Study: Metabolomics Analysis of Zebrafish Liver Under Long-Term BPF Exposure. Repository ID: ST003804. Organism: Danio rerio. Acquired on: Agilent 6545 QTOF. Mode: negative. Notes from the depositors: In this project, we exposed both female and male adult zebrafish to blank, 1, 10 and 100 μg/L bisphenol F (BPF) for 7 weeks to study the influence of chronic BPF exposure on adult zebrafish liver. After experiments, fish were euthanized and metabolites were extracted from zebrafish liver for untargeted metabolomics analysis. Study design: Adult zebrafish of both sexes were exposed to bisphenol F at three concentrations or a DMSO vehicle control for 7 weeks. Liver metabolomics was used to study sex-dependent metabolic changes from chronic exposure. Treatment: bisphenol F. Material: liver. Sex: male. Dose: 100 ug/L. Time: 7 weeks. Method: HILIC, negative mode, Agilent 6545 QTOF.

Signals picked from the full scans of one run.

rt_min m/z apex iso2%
11.60 250.0 2.7e2 -
11.64 560.9 2.6e2 -
11.79 293.2 3.2e2 -
11.93 115.1 2.8e2 -
11.95 560.9 2.8e2 -
12.12 123.9 2.4e2 -
12.63 234.9 2.9e2 -
12.65 173.0 2.6e2 -
12.81 77.0 2.8e2 -
12.81 234.9 2.8e2 -
13.01 173.0 2.4e2 -
13.23 173.0 2.9e2 -
13.24 133.0 2.8e2 -
13.44 77.0 3.4e2 -
13.69 133.0 3.3e2 -
13.76 89.0 3.0e2 -
13.89 234.9 3.4e2 -
13.99 89.0 3.0e2 -
14.07 234.9 3.0e2 -
14.09 133.0 2.6e2 -
14.14 77.0 2.5e2 -
14.60 283.3 3.1e2 -
14.89 123.9 2.9e2 -
15.15 123.9 3.1e2 -
15.38 125.9 2.5e2 -
15.96 77.0 3.4e2 -
16.03 85.0 2.9e2 -
16.23 325.0 3.4e2 -
16.25 246.0 3.5e2 -
16.31 183.0 3.2e2 -
16.33 265.0 2.8e2 -
16.45 491.0 3.5e2 -
16.85 95.0 2.9e2 -
17.03 183.0 3.1e2 -
17.05 95.0 3.5e2 -
17.18 415.0 2.7e2 -
17.40 183.0 3.0e2 -
17.55 246.0 3.5e2 -
17.60 95.0 3.0e2 -
17.71 183.0 2.5e2 -
